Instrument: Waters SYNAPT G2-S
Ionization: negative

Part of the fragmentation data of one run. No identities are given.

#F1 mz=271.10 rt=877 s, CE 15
strong (>30%): 246.0356 177.9413 180.0792
medium (5-30%): 175.9460 79.9580 80.9658 194.0842 193.0842 164.0842 193.0671 259.0418 195.1022 193.1250 194.9184 169.0505 176.9450 192.9640 191.1087 102.9296 206.1239 172.9927 161.0622 195.0798 199.0023 192.9826 70.9974 167.0092 163.0087

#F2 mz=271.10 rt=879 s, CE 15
strong (>30%): 246.0362
medium (5-30%): 194.0804 193.9996 175.9436 180.0792 190.9654 191.1100 177.9403 164.1214 157.1223 193.0675 80.9648 199.8515 271.0995 182.0759
weak (<5%): 188.0464 257.1206 194.9198 79.9579 188.9888 192.1122 234.0944 210.8825 95.0515 166.0058 245.0291 183.0166 259.0444

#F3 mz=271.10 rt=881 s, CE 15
strong (>30%): 246.0359
medium (5-30%): 80.9653 177.9408 180.0793 182.0738 194.0022 208.8680
weak (<5%): 165.0561 193.0640 194.0798 170.9749 227.9361 137.8812 183.0133 193.1240 193.0690 250.0714 176.0832 271.0997 175.9414 199.8509 227.0671 165.0909 193.9596 100.9432 172.0000 191.1069 197.1735

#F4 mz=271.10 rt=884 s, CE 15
strong (>30%): 246.0365
medium (5-30%): 180.0794 175.9445 182.0744 194.0845 208.8664 183.0119 194.0023 198.0584
weak (<5%): 79.9586 80.9641 193.0671 160.0418 195.0850 259.0449 271.1018 198.0244 193.1212 165.0682 170.0057 184.0177 95.0172 191.1063 108.0217 194.9181 194.0703 245.0271 192.9638

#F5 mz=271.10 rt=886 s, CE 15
strong (>30%): 246.0359
medium (5-30%): 80.9653 180.0801 208.8677 183.0136 209.0994
weak (<5%): 182.0753 271.1014 194.0815 195.0882 176.0859 175.9462 191.1089 193.1234 79.9575 193.9332 121.0668 193.1319 194.9145 209.8775 165.0555 140.0502 158.9384 135.0501 230.0667 192.1110 226.8785 195.1025

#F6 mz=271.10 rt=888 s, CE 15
strong (>30%): 246.0370
medium (5-30%): 208.8669 80.9653
weak (<5%): 194.0846 177.9420 271.1040 245.0336 194.9176 194.0803 191.1075 195.1031 79.9572 226.8795 182.0746 133.0660 210.8797 188.0513 180.0769 189.0926 121.0678 223.8574 260.0511 149.1426 166.8646 158.9796 162.0306 231.1039 258.0334

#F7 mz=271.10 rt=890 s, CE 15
strong (>30%): 246.0355
medium (5-30%): 208.8678 271.0991 175.9427 193.0658
weak (<5%): 165.0576 259.0422 194.9185 136.9397 80.9661 207.1418 209.8728 81.9568 191.1094 227.0343 106.0405 137.9526 193.1228 182.0740 205.1248 173.1000 155.1104 229.0868 195.0824 180.0773 206.8703 180.0819 226.8733

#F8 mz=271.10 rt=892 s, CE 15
strong (>30%): 246.0365
medium (5-30%): 180.0796 80.9646 191.1080 208.8638 175.9427 194.0021 183.0130 271.1033 245.0273
weak (<5%): 208.8711 182.0720 193.1243 149.1000 190.9666 166.8613 177.9379 106.0722 267.1474 243.0670 165.0559 228.8939 228.8747 143.0537 227.8178 194.9236 173.9786 240.9946

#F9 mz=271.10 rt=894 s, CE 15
strong (>30%): 246.0361
medium (5-30%): 80.9653 180.0793 226.8792 194.9178 193.1248 208.8646 79.9573 192.8770 183.0142
weak (<5%): 259.9034 231.1019 213.0573 158.9428 176.0858 159.8954 190.9674 207.0810 226.7967 193.0657 229.9291 259.0450 93.8763 163.0777 254.9860 148.8984 160.9031 205.1217

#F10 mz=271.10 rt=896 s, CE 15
strong (>30%): 246.0368
medium (5-30%): 199.8513 175.0093 99.9249 200.8497
weak (<5%): 116.9282 207.8538 271.0983 208.8685 210.8819 182.0740 193.0668 195.1002 209.8744 140.1177 136.9347 209.0992 230.0252 245.0290 183.0097 231.1039 164.9297 79.9576 166.9141 194.0795 259.0453 161.0047 193.8720

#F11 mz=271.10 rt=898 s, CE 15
strong (>30%): 199.8508 246.0398 246.0335 99.9255 182.0722
medium (5-30%): 271.1011 202.8798 116.9285 79.9571 209.8706 134.8960 148.8981 183.8569 228.8937 165.0561 97.9295 159.9702 182.0759 226.8763 175.9443 114.0093 255.0296 80.9670 188.8593 245.0242 228.1127 193.1337 151.0750
